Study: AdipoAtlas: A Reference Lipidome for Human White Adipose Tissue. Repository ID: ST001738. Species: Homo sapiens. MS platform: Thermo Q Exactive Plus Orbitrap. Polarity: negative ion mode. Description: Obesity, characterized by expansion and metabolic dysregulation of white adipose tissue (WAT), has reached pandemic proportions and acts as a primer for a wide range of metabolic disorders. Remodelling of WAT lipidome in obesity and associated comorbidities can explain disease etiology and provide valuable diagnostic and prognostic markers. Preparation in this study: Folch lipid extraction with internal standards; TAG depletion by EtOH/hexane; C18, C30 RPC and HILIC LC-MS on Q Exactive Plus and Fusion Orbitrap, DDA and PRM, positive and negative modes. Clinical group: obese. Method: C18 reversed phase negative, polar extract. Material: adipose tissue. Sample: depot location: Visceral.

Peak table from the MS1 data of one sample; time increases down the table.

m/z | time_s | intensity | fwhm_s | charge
144.045 | 70 | 9.1e4 | 10 | -
231.124 | 70 | 8.8e4 | 14 | -
650.868 | 70 | 8.1e4 | 6 | -
259.119 | 70 | 7.3e4 | 11 | -
272.959 | 70 | 6.2e4 | 10 | -
386.980 | 70 | 6.0e4 | 8 | -
290.115 | 70 | 5.6e4 | 7 | -
382.068 | 70 | 5.0e4 | 11 | -
273.134 | 70 | 3.7e4 | 17 | -
163.033 | 71 | 1.1e6 | 9 | 1
187.097 | 71 | 9.3e5 | 11 | 1
151.040 | 71 | 2.6e5 | 13 | -
264.927 | 71 | 1.4e5 | 12 | -
530.866 | 71 | 1.1e5 | 10 | -
125.097 | 71 | 1.1e5 | 20 | -
255.085 | 71 | 7.9e4 | 15 | -
177.049 | 71 | 7.8e4 | 7 | -
139.076 | 71 | 6.3e4 | 11 | -
374.136 | 71 | 6.0e4 | 8 | -
241.108 | 71 | 5.0e4 | 14 | -
126.056 | 71 | 4.9e4 | 48 | -
113.061 | 71 | 4.8e4 | 24 | -
193.087 | 71 | 4.8e4 | 12 | -
407.208 | 71 | 4.3e4 | 9 | -
123.081 | 71 | 4.0e4 | 11 | -
210.077 | 71 | 3.9e4 | 21 | -
188.949 | 71 | 3.8e4 | 9 | -
131.071 | 72 | 8.3e5 | 10 | 1
201.113 | 72 | 3.1e5 | 13 | -
167.071 | 72 | 1.5e5 | 11 | -
207.060 | 72 | 1.3e5 | 8 | -
229.108 | 72 | 8.6e4 | 12 | -
219.060 | 72 | 8.2e4 | 8 | -
362.941 | 72 | 7.1e4 | 12 | -
193.090 | 72 | 6.5e4 | 9 | -
226.971 | 72 | 1.9e5 | 11 | -
243.124 | 72 | 1.1e5 | 17 | -
155.071 | 72 | 9.8e4 | 16 | -
245.956 | 72 | 4.9e4 | 7 | -
322.904 | 72 | 4.0e4 | 11 | -
